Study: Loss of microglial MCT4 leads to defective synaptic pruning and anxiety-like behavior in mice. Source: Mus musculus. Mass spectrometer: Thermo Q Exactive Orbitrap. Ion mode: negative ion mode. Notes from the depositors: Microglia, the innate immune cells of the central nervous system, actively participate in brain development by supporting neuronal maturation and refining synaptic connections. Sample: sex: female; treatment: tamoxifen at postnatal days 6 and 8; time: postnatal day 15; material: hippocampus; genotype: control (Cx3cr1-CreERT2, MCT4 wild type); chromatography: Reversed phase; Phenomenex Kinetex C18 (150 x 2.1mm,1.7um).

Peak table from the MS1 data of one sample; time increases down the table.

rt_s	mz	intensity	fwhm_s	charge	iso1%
188	100.002	6.6e3	5	-	-
188	571.326	6.2e3	10	-	-
188	85.028	5.4e3	8	-	-
188	327.180	4.9e3	6	-	-
188	74.023	4.7e3	4	-	-
188	69.008	8.7e4	2	-	-
188	80.000	6.3e4	2	-	-
188	94.003	5.8e4	4	-	-
188	97.003	4.9e4	4	-	-
188	103.016	4.9e4	4	-	-
188	102.008	4.6e4	4	-	-
188	107.011	3.8e4	4	-	-
188	98.023	3.4e4	2	-	-
188	114.008	1.0e4	5	-	-
188	77.013	8.7e3	5	-	-
188	211.037	6.3e3	10	-	-
188	188.020	5.2e3	6	-	-
189	389.267	4.0e3	8	-	-
190	393.277	9.0e4	2	1	26
190	403.306	6.2e4	2	-	-
191	333.280	1.4e4	4	-	-
191	174.030	6.0e3	9	-	-
191	201.052	5.7e3	5	-	-
191	313.164	5.5e3	12	-	-
191	66.016	5.3e3	3	-	-
191	212.068	4.9e3	4	-	-
192	106.036	2.8e4	7	-	-
192	125.899	9.7e3	5	-	-
192	167.020	7.7e3	10	-	-
192	273.134	7.2e3	54	-	-
192	236.069	6.3e3	10	-	-
192	189.088	5.0e3	7	-	-
193	241.217	6.7e3	17	-	-
193	407.264	5.9e3	3	-	-
193	367.215	5.5e3	8	-	-
194	103.016	3.3e4	5	-	-
194	359.295	2.8e4	2	-	-
194	97.064	6.6e3	4	-	-
195	368.265	7.2e4	47	1	10
195	132.006	1.3e4	18	-	-
195	77.013	9.5e3	13	-	-
195	109.022	8.9e3	13	-	-
195	362.285	8.5e3	11	-	-
195	100.014	8.3e3	13	-	-
195	193.072	7.2e3	6	-	-
195	298.156	7.1e3	28	-	-
195	227.092	6.7e3	18	-	-
195	123.066	6.4e3	10	-	-
195	689.581	6.3e3	8	-	-
195	524.278	5.8e3	5	-	-
195	110.898	5.5e3	4	-	-
195	365.288	5.5e3	3	-	-
195	241.108	8.0e3	11	-	-
195	102.955	7.8e3	23	-	-
195	353.199	5.1e3	14	-	-
196	96.019	2.2e4	3	-	-
196	109.998	1.6e4	24	-	-
196	119.060	1.5e4	18	-	-
196	208.062	1.5e4	24	-	-
196	145.027	1.3e4	9	-	-
196	158.022	1.1e4	16	-	-
196	160.038	1.1e4	7	-	-
196	139.025	1.0e4	11	-	-
196	99.990	1.0e4	4	-	-
196	118.014	9.8e3	13	-	-
196	222.078	9.7e3	7	-	-
196	140.009	9.5e3	7	-	-
196	156.019	9.4e3	14	-	-
196	188.020	9.4e3	6	-	-
196	224.069	9.3e3	5	-	-
196	112.014	9.2e3	7	-	-
196	129.044	9.0e3	10	-	-
196	124.998	8.9e3	10	-	-
196	187.036	8.5e3	6	-	-
196	108.032	8.3e3	5	-	-
196	279.111	8.0e3	11	-	-
196	113.034	7.7e3	12	-	-
196	94.028	7.7e3	13	-	-
196	170.071	7.2e3	8	-	-
196	166.061	7.0e3	7	-	-
196	257.115	6.0e3	5	-	-
196	236.096	1.4e4	38	-	-
196	641.570	9.6e3	26	-	-
196	125.899	9.6e3	8	-	-
196	157.086	5.7e3	4	-	-
196	155.978	5.7e3	3	-	-
197	164.082	7.6e3	11	-	-
197	255.100	6.8e3	8	-	-
197	280.131	5.7e3	4	-	-
198	154.040	1.1e4	10	-	-
198	242.115	6.9e3	9	-	-
198	766.540	6.8e3	6	-	-
198	267.143	5.2e3	6	-	-
199	160.033	6.8e3	6	-	-
199	172.070	1.2e4	33	-	-
199	571.325	5.7e3	5	-	-
199	116.971	5.6e3	10	-	-
200	173.045	6.3e4	42	-	-
200	156.055	2.9e4	33	-	-
200	181.051	1.9e4	15	-	-
200	187.081	9.7e3	33	-	-
200	214.036	7.7e3	10	-	-
200	203.056	6.7e3	9	-	-
200	202.109	5.9e3	8	-	-
200	451.324	8.6e3	3	-	-
201	298.156	8.8e3	8	-	-
201	133.027	8.6e3	16	-	-
201	375.273	8.1e3	11	-	-
201	149.034	5.5e3	4	-	-
201	102.008	6.1e4	8	-	-
201	103.016	5.8e4	5	-	-
201	109.003	4.5e4	15	-	-
201	163.025	4.2e4	8	-	-
201	186.041	4.0e4	8	-	-
201	121.998	3.8e4	8	-	-
201	133.998	3.7e4	2	-	-
201	168.030	3.5e4	2	-	-
201	172.025	3.4e4	8	-	-
201	132.030	2.6e4	11	-	-
201	160.025	2.4e4	8	-	-
201	131.011	2.4e4	11	-	-
201	135.019	2.2e4	12	-	-
201	162.041	2.2e4	2	-	-
201	158.010	2.1e4	15	-	-
201	209.057	2.1e4	12	-	-
201	121.026	2.0e4	10	-	-
201	213.052	2.0e4	11	-	-
201	185.057	1.8e4	18	-	-
201	225.052	1.8e4	2	-	-
201	162.030	1.7e4	15	-	-
201	166.015	1.7e4	35	-	-
201	212.057	1.7e4	20	-	-
201	210.041	1.2e4	14	-	-
201	142.023	1.1e4	4	-	-
201	187.025	1.1e4	23	-	-
201	118.014	8.9e3	4	-	-
201	237.053	8.8e3	4	-	-
201	123.006	8.4e3	4	-	-
201	92.013	8.1e3	3	-	-
201	170.010	7.2e3	4	-	-
201	176.020	7.2e3	3	-	-
202	199.036	1.3e4	38	-	-
202	427.321	1.1e4	5	-	-
202	112.014	9.6e3	4	-	-
202	237.098	7.7e3	8	-	-
202	404.327	5.8e3	4	-	-
203	125.899	1.5e4	8	-	-
203	102.955	1.1e4	5	-	-
203	580.359	9.8e3	37	-	-
203	279.233	8.1e3	14	-	-
203	166.061	7.1e3	5	-	-
203	269.248	6.6e3	2	-	-
204	109.014	6.7e3	4	-	-
204	180.033	3.8e4	32	-	-
205	121.028	5.2e4	4	-	-
205	237.089	2.8e4	33	-	-
205	326.187	1.9e4	21	-	-
205	105.959	1.7e4	26	-	-
205	120.043	1.5e4	33	-	-
205	116.931	1.4e4	14	-	-
205	116.933	1.4e4	5	-	-
205	122.054	1.2e4	32	-	-
205	755.526	1.2e4	26	-	-
205	80.915	9.6e3	18	-	-
205	117.044	9.4e3	14	-	-
205	701.536	8.6e3	6	-	-
205	241.120	8.0e3	15	-	-
205	618.484	7.2e3	3	-	-
205	155.978	6.9e3	2	-	-
205	164.082	6.0e3	5	-	-
205	140.024	2.5e4	5	-	-
206	587.339	6.1e4	27	-	-
206	297.153	4.5e4	27	-	-
206	135.970	3.5e4	38	-	-
206	168.988	2.9e4	42	-	-
206	210.078	2.8e4	33	-	-
206	202.073	2.5e4	33	-	-
206	266.151	2.3e4	21	-	-
206	535.407	2.3e4	46	-	-
206	569.328	2.0e4	31	-	-
206	617.481	1.9e4	27	-	-
206	172.957	1.5e4	10	-	-
206	135.055	1.2e4	25	-	-
206	228.088	1.2e4	33	-	-
206	278.116	1.2e4	32	-	-
206	306.200	1.1e4	27	-	-
206	485.270	9.7e3	17	-	-
206	451.324	9.5e3	6	-	-
206	78.917	8.9e3	24	-	-
206	411.169	8.8e3	16	-	-
206	110.897	8.7e3	7	-	-
206	766.511	8.7e3	4	-	-
206	267.143	8.1e3	4	-	-
207	155.035	8.8e4	15	-	-
207	159.030	8.8e4	8	-	-
207	143.035	8.6e4	8	-	-
207	133.014	8.6e4	6	-	-
207	132.019	8.4e4	8	-	-
207	145.014	8.3e4	8	-	-
207	161.046	8.1e4	8	-	-
207	170.046	8.1e4	8	-	-
207	144.019	6.4e4	5	-	-
207	146.035	6.2e4	15	-	-
207	156.030	6.1e4	6	-	-
207	174.041	5.8e4	8	-	-
207	119.024	5.5e4	8	-	-
207	182.046	5.3e4	8	-	-
207	142.015	4.9e4	4	-	-
207	169.051	4.6e4	18	-	-
207	142.040	4.1e4	15	-	-
207	196.062	3.6e4	15	-	-
207	128.011	3.5e4	4	-	-
207	121.014	3.5e4	5	-	-
207	171.030	3.3e4	8	-	-
207	198.041	3.3e4	8	-	-
207	158.035	3.2e4	12	-	-
207	150.030	3.2e4	8	-	-
207	144.043	3.1e4	8	-	-
207	157.014	2.9e4	9	-	-
207	79.029	2.8e4	32	-	-
207	148.014	2.6e4	13	-	-
207	197.057	2.6e4	8	-	-
207	160.050	2.5e4	18	-	-
207	200.057	2.5e4	8	-	-
207	175.025	2.5e4	5	-	-
207	185.046	2.4e4	15	-	-
207	151.025	2.3e4	5	-	-
207	144.030	2.2e4	8	-	-
207	167.035	2.2e4	5	-	-
207	183.030	2.0e4	5	-	-
207	184.025	2.0e4	12	-	-
207	161.009	2.0e4	4	-	-
207	183.041	1.9e4	6	-	-
207	129.032	1.8e4	30	-	-
207	148.025	1.7e4	7	-	-
207	195.041	1.7e4	24	-	-
207	160.014	1.6e4	13	-	-
207	169.014	1.6e4	9	-	-
207	207.042	1.5e4	35	-	-
207	227.068	1.4e4	15	-	-
207	105.032	1.4e4	18	-	-
207	189.041	1.4e4	19	-	-
207	154.027	1.3e4	23	-	-
207	155.022	1.3e4	24	-	-
207	202.036	1.3e4	5	-	-
207	160.038	1.2e4	14	-	-
207	154.040	1.1e4	20	-	-
207	279.111	1.0e4	10	-	-
207	197.046	1.0e4	34	-	-
207	204.052	1.0e4	22	-	-
207	100.003	9.7e3	14	-	-
207	174.030	9.6e3	9	-	-
207	156.019	9.3e3	2	-	-
208	163.061	9.9e4	25	-	-
208	136.050	9.3e4	18	-	-
208	107.024	9.1e4	8	-	-
208	66.008	9.0e4	3	-	-
208	97.003	8.9e4	3	-	-
208	94.003	8.1e4	3	-	-
208	95.024	7.8e4	8	-	-
208	158.046	7.8e4	18	-	-
208	68.013	7.4e4	11	-	-
208	110.034	7.2e4	11	-	-
208	80.000	6.9e4	3	-	-
208	184.062	6.9e4	18	-	-
208	119.035	6.9e4	8	-	-
208	148.050	6.8e4	33	-	-
208	144.055	6.6e4	33	-	-
208	105.044	6.4e4	33	-	-
208	198.078	6.3e4	33	-	-
208	149.046	6.3e4	8	-	-
208	213.089	6.1e4	33	-	-
208	82.039	6.1e4	9	-	-
208	82.028	6.0e4	25	-	-
208	161.082	5.7e4	33	-	-
208	65.997	5.6e4	3	-	-
208	225.089	5.6e4	30	-	-
208	175.061	5.4e4	15	-	-
208	123.030	5.3e4	5	-	-
208	146.071	5.2e4	33	-	-
208	160.062	4.9e4	11	-	-
208	150.066	4.8e4	33	-	-
208	97.039	4.7e4	25	-	-
208	138.066	4.5e4	33	-	-
208	200.093	4.5e4	33	-	-
208	136.014	4.1e4	5	-	-
208	138.030	4.0e4	8	-	-
208	174.077	4.0e4	33	-	-
208	98.023	3.9e4	15	-	-
208	111.018	3.9e4	8	-	-
208	188.057	3.8e4	18	-	-
208	135.066	3.8e4	33	-	-
208	123.019	3.5e4	18	-	-
208	80.024	3.4e4	16	-	-
208	121.039	3.3e4	33	-	-
208	98.034	3.3e4	8	-	-
208	199.073	3.2e4	33	-	-
208	211.073	3.2e4	33	-	-
208	252.100	3.1e4	17	-	-
208	134.071	3.1e4	25	-	-
208	177.077	3.1e4	25	-	-
208	212.093	3.0e4	33	-	-
208	205.072	3.0e4	8	-	-
208	227.104	3.0e4	32	-	-
208	162.077	3.0e4	13	-	-
208	183.067	3.0e4	18	-	-
208	115.013	2.9e4	8	-	-
208	96.008	2.9e4	8	-	-
208	201.088	2.9e4	11	-	-
208	108.055	2.9e4	34	-	-
208	185.082	2.8e4	36	-	-
208	148.061	2.8e4	24	-	-
208	187.073	2.7e4	33	-	-
208	239.104	2.7e4	25	-	-
208	94.040	2.6e4	11	-	-
208	188.093	2.6e4	34	-	-
208	162.066	2.6e4	21	-	-
208	189.077	2.4e4	25	-	-
208	223.073	2.4e4	30	-	-
208	67.029	2.3e4	19	-	-
208	137.045	2.3e4	11	-	-
208	190.072	2.2e4	10	-	-
208	114.008	2.1e4	2	-	-
208	165.077	2.1e4	33	-	-
208	177.041	2.0e4	14	-	-
208	165.041	2.0e4	6	-	-
208	84.008	1.9e4	33	-	-
208	266.116	1.9e4	17	-	-
208	164.045	1.9e4	18	-	-
208	125.034	1.9e4	9	-	-
208	224.093	1.8e4	11	-	-
208	79.016	1.8e4	18	-	-
208	82.016	1.8e4	6	-	-
208	653.458	1.8e4	22	-	-
208	119.047	1.8e4	8	-	-
208	158.071	1.8e4	21	-	-
208	216.088	1.8e4	25	-	-
208	126.029	1.7e4	11	-	-
208	226.084	1.7e4	15	-	-
208	240.100	1.6e4	29	-	-
208	176.057	1.6e4	15	-	-
208	204.088	1.5e4	33	-	-
208	81.044	1.5e4	11	-	-
208	179.056	1.5e4	18	-	-
208	140.045	1.5e4	8	-	-
208	264.100	1.5e4	25	-	-
208	191.056	1.4e4	33	-	-
208	238.084	1.4e4	24	-	-
208	229.084	1.4e4	32	-	-
208	178.061	1.3e4	33	-	-
208	241.084	1.3e4	13	-	-
208	276.053	1.3e4	8	-	-
208	84.019	1.2e4	30	-	-
208	191.093	1.1e4	29	-	-
208	176.093	1.1e4	33	-	-
208	115.029	1.1e4	32	-	-
208	226.109	1.1e4	5	-	-
208	195.067	1.1e4	29	-	-
208	250.084	1.1e4	29	-	-
208	235.073	1.0e4	30	-	-
208	151.061	1.0e4	34	-	-
208	203.093	1.0e4	19	-	-
208	113.034	9.8e3	7	-	-
208	137.890	9.7e3	8	-	-
208	369.257	9.6e3	40	-	-
208	236.069	9.3e3	13	-	-
208	647.305	9.2e3	9	-	-
208	213.015	9.2e3	16	-	-
208	655.457	9.1e3	4	-	-
208	214.109	8.5e3	33	-	-
208	149.993	8.5e3	19	-	-
208	255.100	8.3e3	15	-	-
208	253.120	7.7e3	17	-	-
208	189.088	7.6e3	14	-	-
208	230.104	7.5e3	18	-	-
208	339.199	6.7e4	21	-	-
208	121.028	5.6e4	4	-	-
208	293.179	3.8e4	38	-	-
208	180.033	3.7e4	8	-	-
208	125.899	1.7e4	4	-	-
208	742.538	7.8e3	24	-	-
208	115.002	7.5e3	6	-	-
208	223.118	6.1e3	2	-	-
209	393.296	1.5e4	34	-	-
209	329.269	7.0e4	2	1	20
209	319.240	4.9e4	2	-	-
209	445.371	4.7e4	2	1	33
209	757.656	2.4e4	3	1	47
209	321.238	1.6e4	2	-	-
209	589.468	1.2e4	2	-	-
209	523.348	1.2e4	2	-	-
209	395.292	6.1e3	3	-	-
210	251.105	1.1e4	33	-	-
211	212.978	1.3e4	48	-	-
211	133.027	8.8e3	8	-	-
211	241.217	6.4e3	6	-	-
211	145.038	1.1e4	24	-	-
211	211.037	8.0e3	13	-	-
211	226.073	7.3e3	13	-	-
211	156.019	7.3e3	8	-	-
